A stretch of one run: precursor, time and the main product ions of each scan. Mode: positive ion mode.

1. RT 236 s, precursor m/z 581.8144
strong (>30%): 143.1189 171.0773 183.1500 353.2198 411.7269 496.7607 497.2620 555.2900
medium (5-30%): 143.0826 155.0825 268.1306 381.2162 412.2260 438.2370

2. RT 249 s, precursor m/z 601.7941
strong (>30%): 203.1024 373.1704
medium (5-30%): 171.0765 204.1051 244.1284 260.1238 261.1245 355.1608 374.1732 547.2614 599.3309
weak (<5%): 155.0812 489.2371 519.2689

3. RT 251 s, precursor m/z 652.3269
strong (>30%): 331.1600 428.2142
medium (5-30%): 120.0805 195.1117 212.1385 226.1173 266.1250 314.1349 323.1697 363.1780 419.7190 429.2157 542.2634 628.2939

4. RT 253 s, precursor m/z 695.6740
strong (>30%): 331.1607 428.2126
medium (5-30%): 120.0804 195.1130 212.1402 226.1187 269.1048 323.1707 380.1712 397.1626 429.2160 485.2393 542.2617 689.3338

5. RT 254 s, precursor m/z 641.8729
strong (>30%): 244.1290
medium (5-30%): 147.0763 173.1287 227.1032 245.1307
weak (<5%): 171.0763 201.1223 226.1194 314.1706 329.1802 398.1994 440.2477 472.2383 631.3401

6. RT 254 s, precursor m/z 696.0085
strong (>30%): 331.1617 428.2141
medium (5-30%): 120.0813 195.1126 212.1385 226.1177 269.1069 314.1334 323.1719 380.1715 397.1644 429.2163 485.2397 542.2604

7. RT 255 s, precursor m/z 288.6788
strong (>30%): 110.0716 116.0708 178.1334 223.1547 251.1501
medium (5-30%): 206.1281 224.1577 252.1525
weak (<5%): 111.0742 138.0656 179.1358 183.1491 211.1443 234.1227

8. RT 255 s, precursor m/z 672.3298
strong (>30%): 244.1289 341.1821
medium (5-30%): 120.0817 147.0753 217.1327 245.1311 278.1499 285.1013 296.1602 342.1858 413.1617 488.2505 527.2852 542.2639

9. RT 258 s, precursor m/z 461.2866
strong (>30%): 110.0712 178.1337 223.1550 251.1501
medium (5-30%): 138.0672 183.1490 206.1301 211.1434 224.1579 252.1519 330.1920
weak (<5%): 111.0732 179.1366 234.1233

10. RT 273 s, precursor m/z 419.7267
strong (>30%): 155.0815 183.1489 217.1332 230.1128 337.2222
medium (5-30%): 133.0607 213.0860 231.1148 240.1700 245.1279 252.1331 338.2264 365.2182 399.2010

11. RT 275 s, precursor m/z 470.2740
strong (>30%): 229.1545
medium (5-30%): 127.0863 155.0813 183.1488 230.1571 342.2040 410.2505 467.2722
weak (<5%): 254.1524 342.7057 382.2565 390.7299 393.2238 439.2774

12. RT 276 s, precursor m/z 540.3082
strong (>30%): 200.1392 215.1388
medium (5-30%): 155.1176 183.1125 201.1424 211.1443 216.1422 228.1338 308.1967 316.1873 336.1559 391.2340 409.2432 537.3019

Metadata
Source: Staphylococcus aureus
Instrument: maXis
Strain: JE2
Extract: methanol-water (4:1)
Material: culture XAD16 extract
Method: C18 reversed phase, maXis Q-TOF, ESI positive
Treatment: monoculture
Setting: anaerobic
Medium: BHI with XAD16
Title: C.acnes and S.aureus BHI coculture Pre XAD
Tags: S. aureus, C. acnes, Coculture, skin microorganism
